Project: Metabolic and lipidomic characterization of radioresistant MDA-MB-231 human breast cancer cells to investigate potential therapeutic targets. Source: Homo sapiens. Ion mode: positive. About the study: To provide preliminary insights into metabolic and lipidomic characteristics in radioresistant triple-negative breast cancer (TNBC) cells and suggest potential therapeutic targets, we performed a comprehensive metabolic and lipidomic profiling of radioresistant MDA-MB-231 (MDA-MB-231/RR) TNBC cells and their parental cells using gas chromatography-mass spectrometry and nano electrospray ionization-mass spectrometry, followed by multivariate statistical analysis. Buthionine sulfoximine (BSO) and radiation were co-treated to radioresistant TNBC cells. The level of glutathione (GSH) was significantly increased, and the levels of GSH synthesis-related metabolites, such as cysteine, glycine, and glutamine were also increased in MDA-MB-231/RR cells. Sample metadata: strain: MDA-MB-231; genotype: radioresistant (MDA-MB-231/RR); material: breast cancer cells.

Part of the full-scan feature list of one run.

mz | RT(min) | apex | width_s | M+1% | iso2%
1014.6 | 1.27 | 6.1e4 | 4 | - | -
800.9 | 1.28 | 8.2e4 | 1 | 48 | -
801.3 | 1.28 | 8.1e4 | 1 | 50 | -
804.4 | 1.28 | 6.0e4 | 6 | 70 | -
820.3 | 1.28 | 4.4e4 | 3 | - | -
820.0 | 1.28 | 4.0e4 | 7 | - | -
611.4 | 1.28 | 4.0e4 | 1 | - | -
789.5 | 1.28 | 5.5e4 | 6 | 62 | -
789.2 | 1.28 | 5.2e4 | 7 | 79 | -
790.9 | 1.28 | 5.2e4 | 3 | - | -
789.9 | 1.28 | 5.1e4 | 3 | - | -
762.5 | 1.28 | 4.6e4 | 8 | - | -
804.8 | 1.28 | 4.6e4 | 5 | - | -
806.2 | 1.28 | 3.8e4 | 3 | 61 | -
1012.8 | 1.29 | 1.5e5 | 3 | - | -
1013.3 | 1.29 | 1.1e5 | 5 | - | -
762.9 | 1.29 | 4.4e4 | 5 | - | -
763.5 | 1.29 | 4.3e4 | 2 | 68 | -
1011.3 | 1.31 | 1.5e5 | 3 | 67 | -
506.5 | 1.31 | 9.7e4 | 3 | - | -
786.6 | 1.31 | 7.5e4 | 3 | - | -
786.9 | 1.31 | 7.0e4 | 1 | - | -
760.4 | 1.31 | 5.5e4 | 2 | - | -
805.8 | 1.31 | 3.9e4 | 3 | 72 | -
1014.0 | 1.31 | 5.8e4 | 4 | 73 | -
786.6 | 1.35 | 7.8e4 | 1 | - | -
802.5 | 1.35 | 7.0e4 | 3 | 67 | -
800.8 | 1.35 | 7.0e4 | 1 | - | -
801.7 | 1.35 | 6.6e4 | 1 | - | -
760.4 | 1.35 | 6.5e4 | 1 | 58 | -
802.2 | 1.35 | 5.6e4 | 1 | - | -
800.5 | 1.35 | 5.4e4 | 1 | - | -
610.9 | 1.35 | 4.4e4 | 1 | 45 | -
594.9 | 1.35 | 4.4e4 | 1 | 51 | 30
825.0 | 1.35 | 4.1e4 | 0 | 41 | -
823.1 | 1.35 | 3.8e4 | 1 | 50 | -
785.0 | 1.35 | 3.7e4 | 1 | - | -
615.3 | 1.35 | 3.6e4 | 2 | 52 | -
599.0 | 1.35 | 3.6e4 | 1 | - | -
1011.3 | 1.35 | 1.5e5 | 1 | 58 | -
803.2 | 1.35 | 1.1e5 | 1 | - | -
506.6 | 1.35 | 1.0e5 | 1 | - | -
787.3 | 1.35 | 9.7e4 | 1 | 46 | -
802.8 | 1.35 | 9.4e4 | 1 | 56 | -
786.9 | 1.35 | 9.2e4 | 1 | 62 | -
760.6 | 1.35 | 8.0e4 | 1 | 46 | -
507.7 | 1.35 | 7.0e4 | 1 | 29 | -
801.1 | 1.35 | 6.1e4 | 1 | 41 | -
801.3 | 1.35 | 5.4e4 | 1 | - | -
818.8 | 1.35 | 5.1e4 | 1 | 67 | -
1010.6 | 1.35 | 4.8e4 | 1 | - | -
819.2 | 1.35 | 4.6e4 | 1 | 75 | -
788.7 | 1.35 | 4.5e4 | 1 | - | -
761.4 | 1.35 | 4.3e4 | 1 | - | -
732.4 | 1.35 | 4.2e4 | 1 | - | -
1010.2 | 1.35 | 4.1e4 | 1 | - | -
786.0 | 1.35 | 3.6e4 | 1 | - | -
786.3 | 1.36 | 5.6e4 | 1 | - | -
1013.1 | 1.36 | 9.9e4 | 3 | 67 | -
790.7 | 1.36 | 4.0e4 | 1 | - | -
790.4 | 1.36 | 4.0e4 | 1 | - | -
790.0 | 1.36 | 4.0e4 | 1 | - | -
805.3 | 1.36 | 3.8e4 | 1 | - | -
1012.0 | 1.37 | 7.6e4 | 1 | - | -
1013.5 | 1.38 | 1.3e5 | 2 | 57 | 23
804.9 | 1.38 | 7.4e4 | 1 | 72 | -
821.3 | 1.38 | 5.0e4 | 1 | - | -
820.5 | 1.38 | 4.8e4 | 2 | - | -
806.9 | 1.38 | 4.7e4 | 1 | - | -
763.1 | 1.38 | 4.0e4 | 2 | 72 | -
791.5 | 1.38 | 4.0e4 | 3 | - | -
761.9 | 1.38 | 3.9e4 | 1 | - | -
821.9 | 1.38 | 3.8e4 | 2 | 65 | -
1011.7 | 1.44 | 2.1e5 | 1 | - | -
1012.4 | 1.44 | 1.8e5 | 2 | 50 | 19
787.3 | 1.44 | 1.3e5 | 2 | 53 | -
1012.0 | 1.44 | 1.3e5 | 3 | 71 | 27
760.8 | 1.44 | 1.0e5 | 3 | 40 | 20
803.4 | 1.44 | 9.8e4 | 5 | - | -
801.2 | 1.44 | 6.7e4 | 3 | 69 | -
800.8 | 1.44 | 6.5e4 | 2 | 80 | -
819.1 | 1.44 | 6.5e4 | 2 | - | -
1010.3 | 1.44 | 6.3e4 | 1 | - | -
761.5 | 1.44 | 5.4e4 | 2 | - | -
1008.9 | 1.44 | 4.6e4 | 1 | - | -
817.2 | 1.44 | 3.7e4 | 2 | 74 | -
895.3 | 1.44 | 3.7e4 | 2 | 65 | -
800.1 | 1.44 | 3.6e4 | 2 | - | -
506.6 | 1.45 | 1.4e5 | 2 | 41 | 15
802.5 | 1.45 | 5.7e4 | 2 | - | -
818.5 | 1.45 | 4.7e4 | 2 | - | -
1010.8 | 1.45 | 9.3e4 | 1 | - | -
1009.2 | 1.45 | 4.9e4 | 2 | 83 | -
1011.3 | 1.46 | 2.2e5 | 2 | - | -
803.0 | 1.46 | 1.1e5 | 2 | 48 | 19
786.6 | 1.46 | 9.7e4 | 1 | 70 | -
1013.5 | 1.46 | 7.2e4 | 3 | 31 | 14
802.7 | 1.46 | 6.3e4 | 1 | - | -
732.6 | 1.46 | 4.6e4 | 2 | 55 | -
801.6 | 1.46 | 4.2e4 | 2 | - | -
761.2 | 1.46 | 3.7e4 | 1 | 60 | -
786.1 | 1.46 | 5.1e4 | 1 | - | -
820.1 | 1.46 | 4.4e4 | 3 | - | -
800.4 | 1.46 | 4.4e4 | 1 | - | -
818.8 | 1.46 | 3.8e4 | 1 | - | -
819.7 | 1.46 | 3.7e4 | 2 | - | -
786.9 | 1.46 | 1.3e5 | 2 | 58 | -
760.5 | 1.46 | 1.1e5 | 2 | - | -
1012.8 | 1.46 | 9.1e4 | 3 | - | -
803.8 | 1.46 | 5.4e4 | 2 | - | -
803.1 | 1.48 | 1.0e5 | 1 | 62 | -
802.7 | 1.48 | 1.0e5 | 1 | 54 | -
1010.9 | 1.48 | 9.3e4 | 1 | - | -
819.0 | 1.48 | 7.3e4 | 1 | 60 | 26
801.0 | 1.48 | 7.2e4 | 1 | - | -
802.1 | 1.48 | 6.6e4 | 1 | - | -
801.3 | 1.48 | 6.6e4 | 1 | - | -
804.7 | 1.48 | 5.3e4 | 0 | 33 | -
610.9 | 1.48 | 5.1e4 | 1 | 33 | -
785.9 | 1.48 | 4.1e4 | 1 | - | -
820.5 | 1.48 | 3.9e4 | 1 | - | -
611.2 | 1.48 | 3.6e4 | 1 | 46 | -
609.1 | 1.48 | 3.6e4 | 1 | - | -
1011.4 | 1.48 | 1.6e5 | 1 | - | -
506.7 | 1.48 | 1.1e5 | 1 | 47 | 13
786.9 | 1.48 | 8.8e4 | 1 | 60 | -
786.5 | 1.48 | 8.5e4 | 1 | - | -
787.5 | 1.48 | 8.4e4 | 1 | - | -
800.6 | 1.48 | 5.4e4 | 1 | - | -
1013.0 | 1.48 | 4.7e4 | 1 | - | -
1009.2 | 1.48 | 4.0e4 | 1 | 69 | -
1009.7 | 1.48 | 3.7e4 | 1 | - | -
760.4 | 1.49 | 6.7e4 | 1 | 61 | -
787.8 | 1.49 | 6.1e4 | 2 | 70 | -
1011.1 | 1.50 | 1.2e5 | 1 | 96 | -
787.1 | 1.50 | 8.4e4 | 1 | - | -
803.6 | 1.50 | 5.3e4 | 3 | - | -
1011.5 | 1.50 | 1.2e5 | 1 | 95 | -
506.6 | 1.50 | 9.8e4 | 1 | 44 | 23
800.7 | 1.50 | 4.4e4 | 2 | 67 | -
819.2 | 1.50 | 4.4e4 | 1 | - | -
802.2 | 1.50 | 3.9e4 | 2 | - | -
786.3 | 1.51 | 7.3e4 | 1 | - | -
802.7 | 1.51 | 5.0e4 | 2 | - | -
818.6 | 1.51 | 4.5e4 | 1 | - | -
761.2 | 1.51 | 3.8e4 | 1 | - | -
761.6 | 1.51 | 4.4e4 | 2 | 56 | -
1014.2 | 1.51 | 5.7e4 | 1 | 55 | -
762.8 | 1.51 | 4.1e4 | 1 | 44 | -
802.5 | 1.54 | 6.8e4 | 1 | 77 | -
594.7 | 1.54 | 4.5e4 | 1 | - | -
614.9 | 1.54 | 3.9e4 | 1 | 38 | -
609.0 | 1.54 | 3.9e4 | 1 | - | -
578.6 | 1.54 | 3.7e4 | 1 | 43 | -
506.6 | 1.54 | 1.4e5 | 1 | 40 | 19
760.6 | 1.54 | 1.1e5 | 1 | 46 | 29
802.9 | 1.54 | 9.8e4 | 1 | 55 | -
1011.9 | 1.54 | 8.9e4 | 1 | - | -
1010.5 | 1.54 | 7.2e4 | 1 | - | -
801.8 | 1.54 | 5.6e4 | 1 | - | -
801.3 | 1.54 | 5.3e4 | 1 | - | -
820.2 | 1.54 | 5.1e4 | 1 | 27 | -
819.3 | 1.54 | 4.9e4 | 2 | 51 | 27
800.6 | 1.54 | 4.8e4 | 1 | - | -
732.5 | 1.54 | 4.6e4 | 1 | 54 | -
595.0 | 1.54 | 4.0e4 | 1 | 43 | -
1014.4 | 1.54 | 4.0e4 | 1 | 55 | -
1011.2 | 1.54 | 2.1e5 | 1 | 91 | -
1011.6 | 1.54 | 2.0e5 | 1 | 56 | 25
786.8 | 1.54 | 1.2e5 | 1 | 61 | -
787.1 | 1.54 | 1.0e5 | 1 | 70 | -
787.4 | 1.54 | 1.0e5 | 1 | 71 | 30
803.2 | 1.54 | 9.5e4 | 1 | 44 | 23
787.7 | 1.54 | 7.7e4 | 1 | 63 | -
801.0 | 1.54 | 7.5e4 | 1 | 77 | -
819.1 | 1.54 | 5.6e4 | 1 | 79 | 24
1009.2 | 1.54 | 5.6e4 | 1 | 75 | -
818.8 | 1.54 | 5.4e4 | 1 | 83 | -
802.0 | 1.54 | 4.8e4 | 1 | - | -
819.7 | 1.54 | 4.5e4 | 1 | 57 | -
532.1 | 1.54 | 4.5e4 | 1 | 43 | -
1009.8 | 1.54 | 4.3e4 | 1 | - | -
1014.3 | 1.56 | 9.7e4 | 1 | 52 | -
1013.9 | 1.56 | 9.5e4 | 1 | - | -
806.1 | 1.56 | 4.8e4 | 1 | 77 | -
805.5 | 1.56 | 4.8e4 | 1 | - | -
805.1 | 1.56 | 4.6e4 | 2 | - | -
790.5 | 1.56 | 3.9e4 | 1 | - | -
791.0 | 1.56 | 3.7e4 | 1 | - | -
1009.4 | 1.57 | 4.6e4 | 2 | - | -
819.2 | 1.57 | 4.5e4 | 1 | - | -
818.6 | 1.57 | 4.3e4 | 3 | - | -
760.5 | 1.57 | 1.0e5 | 1 | 58 | -
786.2 | 1.57 | 6.8e4 | 1 | - | -
787.9 | 1.57 | 7.1e4 | 6 | - | -
801.0 | 1.57 | 6.6e4 | 2 | - | -
758.5 | 1.57 | 3.6e4 | 2 | - | -
1011.2 | 1.57 | 1.4e5 | 2 | - | -
803.2 | 1.57 | 9.1e4 | 2 | - | -
802.5 | 1.57 | 5.7e4 | 6 | - | -
